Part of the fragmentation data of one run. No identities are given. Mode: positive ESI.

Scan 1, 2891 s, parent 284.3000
267.2248:1000 | 158.1427:606 | 256.2025:571 | 249.2515:473 | 266.2013:334 | 223.1284:161 | 170.1399:118 | 248.2062:101 | 239.1521:95 | 127.1219:87 | 187.0037:84 | 225.0073:58 | 224.2155:58 | 197.1424:53

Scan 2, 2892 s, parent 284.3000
267.2239:1000 | 256.2400:592 | 249.2562:570 | 158.1469:469 | 266.2474:366 | 223.0147:139 | 227.9604:82 | 224.2072:62 | 172.1550:60 | 239.1895:59 | 247.2965:54

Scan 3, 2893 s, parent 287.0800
176.9763:1000 | 269.2562:529 | 245.1962:293 | 224.9681:173 | 189.0247:94 | 171.0832:91 | 268.2902:91 | 161.1420:89 | 217.1728:88 | 255.2254:82 | 227.0169:80 | 270.0640:76 | 259.2141:70 | 241.2464:62

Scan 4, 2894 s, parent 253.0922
108.9277:1000 | 168.9858:984 | 132.9642:786 | 98.9853:693 | 116.9693:559 | 235.1078:329 | 150.9757:280 | 95.0871:275 | 197.1282:243 | 150.9572:236 | 123.1177:206 | 109.1029:168 | 183.1191:155 | 185.1816:138

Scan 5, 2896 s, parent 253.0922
235.1831:1000 | 210.9927:796 | 193.0283:616 | 174.8911:432 | 195.0963:354 | 177.0138:225 | 217.2645:196 | 243.8719:151 | 236.1563:151 | 207.1126:143 | 197.0581:133 | 168.8907:126 | 224.9764:123 | 150.9411:122

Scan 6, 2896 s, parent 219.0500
219.0497:1000 | 141.0019:441 | 105.0459:46 | 95.0503:45

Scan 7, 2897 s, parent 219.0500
141.0657:1000 | 201.0616:265 | 163.2084:169 | 177.1376:158 | 159.1115:71 | 147.1733:64 | 203.1559:44

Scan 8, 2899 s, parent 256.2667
239.2586:1000 | 96.8789:919 | 228.2715:837 | 192.0474:827 | 144.0203:642 | 214.1835:610 | 196.1876:491 | 156.1747:429 | 114.0086:359 | 168.9131:333 | 198.2516:313 | 82.9909:300 | 215.1816:290 | 180.1084:268

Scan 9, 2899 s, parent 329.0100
98.9853:1000 | 174.9939:281 | 268.2661:180 | 195.0380:160 | 176.9910:139 | 253.0005:44

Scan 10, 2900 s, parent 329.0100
252.9991:1000 | 250.9912:480 | 268.2594:162 | 311.1703:161 | 174.9930:91 | 176.9983:56

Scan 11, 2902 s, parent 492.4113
447.3367:1000 | 474.3936:188 | 475.4405:82 | 419.3146:51

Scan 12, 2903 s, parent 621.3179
621.3172:1000 | 509.1909:372 | 433.1590:229 | 271.2089:202 | 279.1176:195 | 453.1279:155 | 335.1808:146 | 223.0545:120 | 215.1455:103 | 565.2540:56 | 159.0824:44 | 213.1664:42 | 243.1772:37 | 377.0957:32

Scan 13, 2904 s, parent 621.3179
565.2418:1000 | 509.2292:452 | 335.1280:178 | 271.1647:144 | 433.1537:142 | 241.1617:76 | 279.0609:65 | 453.1082:47

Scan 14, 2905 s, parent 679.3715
662.3904:1000 | 309.2976:933 | 506.3955:908 | 661.5442:720 | 659.6559:459 | 184.0179:370 | 634.7776:340 | 458.4421:327 | 535.6718:302 | 618.8600:275 | 463.2842:253 | 490.4528:251 | 409.2966:250 | 601.4640:236

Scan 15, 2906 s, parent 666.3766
621.3166:1000 | 509.1902:378 | 565.2537:158 | 335.1804:115 | 279.1173:89 | 271.2085:70 | 453.1273:62 | 433.1587:47

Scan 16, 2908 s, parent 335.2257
279.1185:1000 | 149.0242:956 | 243.1778:596 | 295.1499:464 | 109.1025:453 | 95.0865:417 | 322.7496:337 | 137.0214:311 | 310.3180:311 | 319.8887:309 | 291.8616:305 | 98.1128:302

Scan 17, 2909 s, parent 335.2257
317.2963:1000 | 205.0511:968 | 223.1460:457 | 279.0811:309 | 148.9770:264 | 195.1239:247 | 299.2644:238 | 261.1880:219 | 289.1334:207 | 271.3044:199 | 233.2069:180 | 243.1370:171 | 318.2507:171 | 189.1754:152

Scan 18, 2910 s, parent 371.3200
195.0381:1000 | 116.9692:135 | 329.0106:133 | 310.9999:100 | 268.9526:86 | 129.0559:65 | 353.0479:46 | 111.0453:42

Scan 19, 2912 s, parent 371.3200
259.1440:1000 | 128.9928:370 | 355.0814:320 | 328.9509:299 | 241.1200:272 | 146.9894:254 | 353.0429:83 | 110.9913:68 | 195.0070:62

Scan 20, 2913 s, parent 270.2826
158.1302:1000 | 252.2941:333 | 253.1529:136 | 224.2646:61 | 123.1132:53 | 144.1554:51 | 159.2012:46 | 196.1363:43

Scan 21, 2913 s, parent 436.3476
98.9853:1000 | 210.9526:130 | 212.9485:96 | 149.0250:86 | 155.8987:61 | 254.9288:46 | 167.0355:45 | 388.3546:43 | 224.2091:42 | 128.0626:42

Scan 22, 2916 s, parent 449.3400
431.3685:1000 | 432.4313:312 | 389.3121:126 | 195.1328:110 | 337.2850:106 | 414.3603:100 | 413.5082:97 | 243.2556:88 | 440.8958:80 | 291.0569:76 | 179.1018:74 | 387.0634:72 | 404.0832:70 | 390.2309:68

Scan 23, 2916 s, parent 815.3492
195.0381:1000 | 116.9693:570 | 184.0751:263 | 500.4948:81 | 122.0838:74 | 274.9044:70 | 259.8229:69 | 618.2145:67 | 254.2431:61 | 261.1497:59 | 137.1207:58 | 346.3445:58 | 127.1460:56 | 102.0099:55

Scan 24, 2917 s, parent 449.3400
431.3414:1000 | 432.2981:258 | 440.1712:254 | 389.3191:232 | 291.2600:209 | 337.3742:204 | 289.1993:187 | 440.9774:157 | 433.1527:137 | 178.9345:125 | 413.3968:123 | 141.1025:88 | 406.1126:81 | 407.0147:80

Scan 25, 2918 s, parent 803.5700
219.1735:1000 | 786.4392:918 | 220.1636:757 | 785.4767:410 | 705.2386:231 | 221.1265:230 | 574.6030:223 | 741.0800:217 | 709.2278:195 | 545.5537:189 | 730.5471:187 | 731.9436:170 | 794.2354:167 | 719.1873:158

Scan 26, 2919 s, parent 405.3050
149.0249:1000 | 171.0156:227 | 187.0106:169 | 169.0000:118 | 228.8481:113 | 329.0027:100 | 348.7972:98 | 161.9409:96 | 97.1005:96 | 131.1372:90 | 186.8117:84

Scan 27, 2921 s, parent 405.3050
275.2316:1000 | 261.1171:825 | 387.3371:765 | 127.1710:763 | 113.1315:756 | 247.0378:739 | 99.1013:695 | 289.1581:536 | 141.1770:387 | 149.1400:371 | 279.2311:368 | 265.2229:301 | 388.4607:284 | 293.2372:215

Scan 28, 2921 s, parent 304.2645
304.2643:1000 | 268.2655:17 | 165.0234:9 | 226.9089:9 | 95.9113:8 | 125.1284:8 | 144.1034:8 | 203.0202:8 | 113.0205:7

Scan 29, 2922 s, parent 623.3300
623.3230:1000 | 434.1610:167 | 435.1633:102 | 433.1579:88 | 244.9992:26 | 378.0989:22 | 148.1213:17 | 147.1185:14 | 296.1158:12 | 377.0905:11 | 215.1461:10 | 272.2131:8 | 125.9332:8 | 239.0469:7

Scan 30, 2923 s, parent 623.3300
567.3092:1000 | 417.1650:518 | 511.2227:380 | 566.3314:354 | 510.2398:202 | 434.2393:167 | 433.1426:94 | 272.2686:90 | 336.2035:89 | 337.2346:83 | 361.1473:71 | 435.2001:67 | 271.2440:62 | 273.2567:61

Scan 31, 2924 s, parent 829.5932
219.1744:1000 | 573.5721:998 | 811.5284:460 | 812.5898:364 | 772.8434:204 | 771.9886:198 | 559.7568:179 | 786.7821:156 | 814.8767:155 | 712.8164:146 | 663.6259:142 | 629.2717:140 | 309.2762:103 | 551.4598:97

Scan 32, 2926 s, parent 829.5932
219.1248:1000 | 573.5164:469 | 812.4774:440 | 811.5660:436 | 551.4452:240 | 572.6859:230 | 545.4751:178 | 220.1063:128 | 728.2645:123 | 574.3376:110 | 794.5444:107 | 667.7742:102 | 481.9261:89 | 571.5620:87

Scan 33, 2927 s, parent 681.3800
622.3774:1000 | 663.5505:754 | 673.1058:373 | 397.2633:341 | 664.7420:314 | 646.4514:256 | 621.3655:202 | 536.6290:181 | 525.5721:171 | 636.2364:169 | 597.5026:166 | 596.6512:157 | 672.3942:156 | 645.8355:143

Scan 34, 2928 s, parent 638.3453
582.2515:1000 | 526.1884:229 | 581.2504:106 | 525.1899:98 | 394.0882:71 | 393.0918:71

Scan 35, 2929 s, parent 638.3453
582.3755:1000 | 621.4141:433 | 581.2996:130 | 620.5859:72 | 583.2078:52 | 526.3472:48 | 629.7090:43

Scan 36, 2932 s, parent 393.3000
375.3210:1000 | 281.2428:793 | 239.2380:245 | 155.0306:176 | 384.8452:173 | 141.0393:158 | 280.0956:147 | 151.1412:136 | 357.3557:122 | 150.0790:112 | 333.2816:90 | 343.3442:89 | 317.3650:72 | 348.4221:67

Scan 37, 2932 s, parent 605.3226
279.1173:1000 | 271.2086:872 | 335.1806:755 | 605.3217:697 | 215.1455:348 | 223.0545:241 | 243.1769:128 | 213.1665:127 | 159.0820:121 | 297.1288:115 | 241.0656:73 | 193.0434:72 | 493.1936:60 | 361.1007:60

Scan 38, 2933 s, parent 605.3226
335.1676:1000 | 549.2551:739 | 279.1014:433 | 271.1664:417 | 493.2563:251 | 297.1369:161 | 241.1309:107 | 215.1742:95 | 587.5779:95 | 353.2229:76 | 223.0443:75 | 588.5458:58 | 343.2188:50 | 159.1412:48

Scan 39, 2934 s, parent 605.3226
335.1185:1000 | 549.2350:579 | 279.0305:441 | 271.1426:427 | 493.2797:225 | 215.1320:115 | 297.0818:97 | 241.1123:93 | 223.0693:80 | 587.4225:75 | 353.2734:63 | 159.0811:53 | 437.2493:52 | 243.1971:51

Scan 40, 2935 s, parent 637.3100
581.2493:1000 | 637.3119:350 | 525.1857:188 | 393.0914:67

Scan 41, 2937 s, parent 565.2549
565.2537:1000 | 509.1907:795 | 271.2083:767 | 279.1173:597 | 215.1453:505 | 223.0540:446 | 453.1284:438 | 377.0947:386 | 310.3136:346 | 335.1807:330 | 282.2828:234 | 327.3407:172 | 159.0822:143 | 193.0421:132

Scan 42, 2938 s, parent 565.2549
509.2143:1000 | 335.1516:182 | 271.1743:125 | 547.4825:98 | 453.1958:75 | 548.4790:62

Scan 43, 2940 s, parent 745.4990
219.1178:1000 | 728.5084:520 | 727.6375:312 | 604.6519:77 | 672.4457:76 | 660.3436:74 | 203.1278:65 | 560.2486:49 | 671.6219:46

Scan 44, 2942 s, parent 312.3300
294.1913:1000 | 295.2662:707 | 200.2478:338 | 122.0290:244 | 303.1916:235 | 276.3057:215 | 164.9551:159 | 254.2384:156 | 151.1525:148 | 241.1382:140 | 237.1651:137 | 271.2703:130 | 284.1786:128 | 252.2749:118

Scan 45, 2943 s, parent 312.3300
294.2650:1000 | 266.9712:302 | 295.2357:233 | 252.2148:211 | 200.2429:159 | 253.3046:124 | 230.2917:119 | 116.0638:110 | 276.1672:97 | 228.1999:92 | 181.1671:77 | 256.2283:77 | 277.1471:77 | 284.2585:67

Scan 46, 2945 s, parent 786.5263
768.5072:1000 | 769.5011:935 | 184.0741:860 | 723.5873:362 | 741.5822:329 | 670.4541:272 | 543.4808:265 | 751.5254:254 | 651.6048:240 | 766.0094:237 | 727.3846:227 | 724.5665:213 | 755.5671:206 | 729.8680:203

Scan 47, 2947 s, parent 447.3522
289.1257:1000 | 141.1143:804 | 307.2123:356 | 431.1810:304 | 85.0843:276 | 99.1342:195 | 429.3875:192 | 288.1985:108 | 149.0157:86 | 430.4277:74 | 411.6725:67 | 439.0129:65 | 335.1631:59 | 403.2556:49

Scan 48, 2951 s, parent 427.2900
409.3369:1000 | 410.3573:314 | 301.1645:270 | 367.2078:263 | 338.9888:167 | 397.0565:167 | 315.2287:148 | 418.7773:143 | 353.2449:119 | 392.3064:115 | 201.2119:98 | 297.3468:82 | 295.1571:78 | 271.2589:70

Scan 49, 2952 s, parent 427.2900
409.3267:1000 | 410.4408:358 | 315.2064:229 | 367.2731:213 | 329.2108:172 | 397.1884:172 | 273.3433:150 | 391.3011:150 | 269.1016:129 | 363.8989:122 | 301.2419:115 | 386.3812:111 | 287.1693:95 | 313.3307:93

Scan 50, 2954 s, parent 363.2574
247.1216:1000 | 345.3293:483 | 195.1756:296 | 149.0052:245 | 265.0981:209 | 307.1575:147 | 177.0974:110 | 257.1519:102 | 346.2658:59 | 133.1414:58 | 305.3119:47 | 275.2370:44 | 335.3123:44 | 190.9520:44

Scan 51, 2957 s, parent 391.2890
148.9874:1000 | 279.1274:704 | 261.2034:221 | 113.1367:195 | 247.1969:174 | 275.2198:141 | 166.9930:139 | 233.1203:128 | 373.2941:119 | 289.2314:106 | 85.1094:93 | 141.1438:63

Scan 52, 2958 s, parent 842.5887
824.0900:1000 | 825.2637:915 | 415.7005:792 | 585.6960:595 | 587.8303:594 | 599.7732:557 | 807.7681:499 | 812.3993:488 | 757.1725:473 | 601.5961:411 | 571.7900:381 | 826.2483:381 | 537.3141:351 | 588.7090:345

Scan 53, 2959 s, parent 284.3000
267.3094:1000 | 249.2390:666 | 256.2908:454 | 158.0950:406 | 266.2713:362 | 222.9502:184 | 239.2397:104 | 127.1406:62 | 247.2452:62 | 248.2714:59 | 237.9322:45 | 142.1597:41

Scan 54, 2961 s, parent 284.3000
267.1834:1000 | 158.1859:523 | 249.2896:511 | 256.3150:503 | 266.2120:443 | 239.1445:202 | 248.1994:112 | 127.1293:85 | 222.9785:76 | 252.1207:69 | 144.1750:66 | 242.0759:60 | 172.1353:58 | 142.1298:55

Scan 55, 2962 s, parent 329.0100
253.0014:1000 | 250.9865:470 | 268.3134:153 | 174.9737:109 | 311.2750:88 | 177.0437:47

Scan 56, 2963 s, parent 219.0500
219.0496:1000 | 141.0019:436 | 105.0459:45 | 95.0502:39

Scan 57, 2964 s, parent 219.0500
141.0085:1000 | 201.1717:307 | 149.1978:102 | 159.0410:100 | 203.1457:84 | 123.1416:59 | 113.0962:52 | 177.1744:52 | 145.1262:49 | 135.1687:48

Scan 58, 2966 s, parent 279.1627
205.1159:1000 | 261.2607:557 | 149.0504:464 | 223.0101:340 | 166.9747:335 | 243.2390:123 | 203.2603:86 | 135.1265:76 | 181.2221:61 | 215.1449:48 | 139.0514:42

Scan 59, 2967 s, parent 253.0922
235.2886:1000 | 193.0347:562 | 211.0268:445 | 195.0756:339 | 177.0576:274 | 175.0079:265 | 207.2144:115 | 221.2491:111 | 197.1260:110 | 147.1004:89 | 217.1606:84 | 133.0189:80 | 225.2126:79 | 151.1407:64

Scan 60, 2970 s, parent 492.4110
447.3417:1000 | 482.7569:94 | 446.7077:81 | 475.4816:59 | 362.1962:43 | 141.1189:42 | 432.4408:42 | 342.8885:40

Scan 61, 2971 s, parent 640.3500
623.5571:1000 | 622.7595:572 | 622.0710:536 | 584.4570:340 | 605.4731:262 | 587.3465:243 | 583.7971:226 | 433.2465:181 | 564.5590:153 | 595.9665:142 | 311.1905:137 | 283.1985:125 | 577.7258:113 | 607.4144:109

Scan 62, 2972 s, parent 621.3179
621.3168:1000 | 509.1906:367 | 433.1587:222 | 279.1174:204 | 271.2086:196 | 453.1277:147 | 335.1807:143 | 223.0543:120 | 215.1454:111 | 565.2539:50 | 243.1769:41 | 213.1658:40 | 159.0821:38 | 377.0956:33

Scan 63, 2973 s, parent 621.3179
565.2344:1000 | 509.1837:442 | 335.1400:191 | 433.1617:147 | 271.1810:137 | 241.1779:81 | 279.0737:59 | 453.1464:42

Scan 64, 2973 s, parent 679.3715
662.4911:1000 | 660.9796:791 | 637.1786:552 | 618.5155:419 | 657.7578:356 | 621.1892:349 | 645.8682:324 | 547.8063:322 | 671.1022:304 | 449.3064:264 | 307.0880:242 | 341.2692:234 | 481.3340:210 | 528.9732:210

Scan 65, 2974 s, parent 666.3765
621.3167:1000 | 509.1904:366 | 565.2538:149 | 335.1806:106 | 279.1173:95 | 271.2086:71 | 453.1274:64 | 433.1582:46

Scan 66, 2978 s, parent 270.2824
158.0953:1000 | 252.2527:376 | 253.2342:107 | 234.2849:55 | 211.0636:50 | 195.1459:49

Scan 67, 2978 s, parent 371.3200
195.0381:1000 | 116.9692:132 | 329.0105:124 | 310.9998:104 | 268.9525:80 | 355.0731:42

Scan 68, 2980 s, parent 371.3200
259.1891:1000 | 355.1129:777 | 328.9865:498 | 129.0006:330 | 147.0293:272 | 241.1657:260 | 353.1615:131 | 195.0142:109 | 111.0359:78 | 330.0045:60 | 311.1295:41

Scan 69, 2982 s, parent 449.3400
431.4220:1000 | 432.2211:294 | 179.0651:281 | 433.1552:237 | 430.4896:236 | 407.1402:191 | 141.1115:164 | 393.3890:162 | 267.1776:127 | 323.2433:124 | 309.2395:121 | 406.1696:121 | 340.0644:117 | 290.1619:116

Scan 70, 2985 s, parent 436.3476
391.2904:1000 | 418.3125:156 | 419.2645:156 | 322.9746:92 | 376.0791:63 | 350.7622:56 | 166.1048:47 | 379.8503:44

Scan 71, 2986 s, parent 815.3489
194.9502:1000 | 797.5353:479 | 559.5458:257 | 657.6093:203 | 573.6355:158 | 796.6942:156 | 763.3105:136 | 798.7039:123 | 779.1014:104 | 771.5471:99 | 545.6130:97 | 630.6820:95 | 756.7739:94 | 789.4086:89

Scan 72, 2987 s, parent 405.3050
149.0249:1000 | 296.7236:94 | 349.8997:89 | 153.0810:72 | 195.9842:71 | 120.0057:66 | 177.0170:64

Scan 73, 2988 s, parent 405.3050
247.1466:1000 | 289.0792:788 | 275.0732:613 | 141.1771:601 | 261.1365:511 | 99.0649:429 | 149.0209:402 | 387.3455:238 | 307.2458:210 | 293.1613:162 | 279.1700:151 | 265.1969:133 | 233.0830:61 | 377.3903:49

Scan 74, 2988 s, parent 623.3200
623.3242:1000 | 434.1623:147 | 435.1656:97 | 433.1591:79 | 147.1184:22 | 245.0000:18 | 148.1221:12 | 378.0987:12 | 377.0957:9 | 190.1712:7 | 246.0056:7 | 551.9260:6 | 594.9806:6 | 189.0118:6

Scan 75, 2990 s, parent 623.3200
567.2625:1000 | 417.1460:420 | 511.1906:365 | 566.3113:211 | 510.1832:204 | 434.1508:182 | 433.1978:97 | 336.1376:92 | 337.2058:89 | 335.1249:69 | 273.2023:67 | 272.2245:66 | 435.1754:56 | 361.1147:54

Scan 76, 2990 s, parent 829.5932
219.1766:1000 | 569.2442:75 | 109.1036:62 | 185.1754:59 | 487.8468:57 | 515.8159:57 | 549.5794:56 | 356.7173:56 | 256.1908:56 | 515.7444:55 | 106.1145:54 | 276.9091:53

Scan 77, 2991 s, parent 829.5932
219.1584:1000 | 573.6582:456 | 812.5365:266 | 551.6022:223 | 723.8341:165 | 811.4026:134 | 203.1563:95 | 744.7814:84 | 773.6508:66 | 587.6338:65 | 523.2418:65 | 660.0073:63 | 767.4242:63 | 453.4564:60

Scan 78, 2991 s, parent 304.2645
304.2644:1000 | 232.0408:32 | 299.0117:16 | 212.2059:16 | 91.0558:16 | 130.0481:15

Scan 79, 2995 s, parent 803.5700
219.1663:1000 | 220.2084:924 | 785.6554:601 | 786.6320:361 | 719.4081:287 | 718.4180:249 | 757.4790:217 | 221.1788:215 | 745.0150:184 | 745.7159:173 | 768.6526:149 | 611.5182:136 | 730.6035:127 | 547.4304:121

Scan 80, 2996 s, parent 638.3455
582.2517:1000 | 526.1898:239 | 581.2460:158 | 394.0957:91 | 525.1829:81 | 393.0878:74 | 289.7402:49 | 574.1741:41

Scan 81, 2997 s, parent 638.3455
582.2277:1000 | 621.2743:615 | 581.3423:137 | 629.3536:48 | 583.3150:40

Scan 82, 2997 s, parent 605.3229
279.1176:1000 | 271.2086:813 | 335.1807:746 | 605.3218:743 | 215.1455:314 | 223.0543:214 | 213.1663:146 | 159.0822:128 | 297.1286:127 | 243.1772:114 | 193.0432:96 | 241.0649:79 | 343.0893:72 | 493.1978:57

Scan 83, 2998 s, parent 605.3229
335.1299:1000 | 549.2464:690 | 271.1562:402 | 279.0850:386 | 493.2142:266 | 297.0686:144 | 241.0788:114 | 215.1404:109 | 222.9998:97 | 243.1804:66 | 437.1285:59 | 587.4533:50 | 159.0697:44 | 343.1038:42

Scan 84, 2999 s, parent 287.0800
177.0694:1000 | 287.0839:863 | 224.9682:104 | 160.9782:87 | 125.0011:65 | 222.9712:46 | 244.2665:42

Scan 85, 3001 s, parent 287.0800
177.0277:1000 | 269.2394:262 | 244.2214:225 | 245.3025:111 | 224.9347:102 | 259.2592:95 | 231.1672:66 | 241.2820:60 | 268.3300:59 | 165.1353:57 | 223.0126:55 | 163.0108:53 | 227.1170:51 | 215.1889:48

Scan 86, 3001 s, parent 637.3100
581.2487:1000 | 525.1853:436 | 393.0905:251 | 337.0267:120 | 637.3082:106 | 469.1238:40

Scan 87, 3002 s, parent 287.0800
177.0484:1000 | 269.2251:322 | 245.2609:176 | 231.1818:138 | 224.9845:105 | 187.0985:97 | 227.2321:83 | 270.2660:66 | 223.0319:65 | 189.1527:52 | 199.0839:41

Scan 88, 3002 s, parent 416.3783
304.2643:1000 | 361.1022:560 | 147.1179:423 | 165.0329:391 | 147.0213:328 | 229.0052:302 | 297.2826:268 | 303.8539:197 | 98.0688:196 | 179.0775:193 | 116.9559:181 | 132.1431:178 | 254.1595:177 | 118.8457:168

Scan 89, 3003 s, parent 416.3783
371.3837:1000 | 399.2321:571 | 361.2031:526 | 304.3509:377 | 398.2625:226 | 283.2874:152 | 223.2357:104 | 229.2004:103 | 305.0591:90 | 388.4678:77 | 387.2906:69 | 147.1640:63 | 372.1920:61 | 329.2781:56

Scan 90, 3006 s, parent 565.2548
509.1902:1000 | 565.2534:999 | 279.1179:804 | 271.2090:670 | 223.0544:563 | 453.1252:514 | 215.1454:490 | 335.1797:398 | 282.2826:310 | 310.3140:293 | 377.0961:259 | 159.0819:225 | 327.3386:218 | 299.3100:182

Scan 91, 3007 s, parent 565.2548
509.1982:1000 | 335.1441:216 | 271.2973:101 | 309.3181:73 | 547.5058:63 | 453.1501:58 | 279.1472:57 | 281.3448:48

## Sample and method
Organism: Mus musculus
Acquired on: LTQ Orbitrap Velos
Preparation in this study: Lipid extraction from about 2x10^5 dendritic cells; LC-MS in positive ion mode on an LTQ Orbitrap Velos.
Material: dendritic cells
Method: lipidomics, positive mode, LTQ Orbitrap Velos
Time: 8 h
Treatment: West Nile virus wild type (WNV-NY)
Data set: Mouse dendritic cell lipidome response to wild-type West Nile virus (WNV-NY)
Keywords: omics, proteomics, West Nile virus
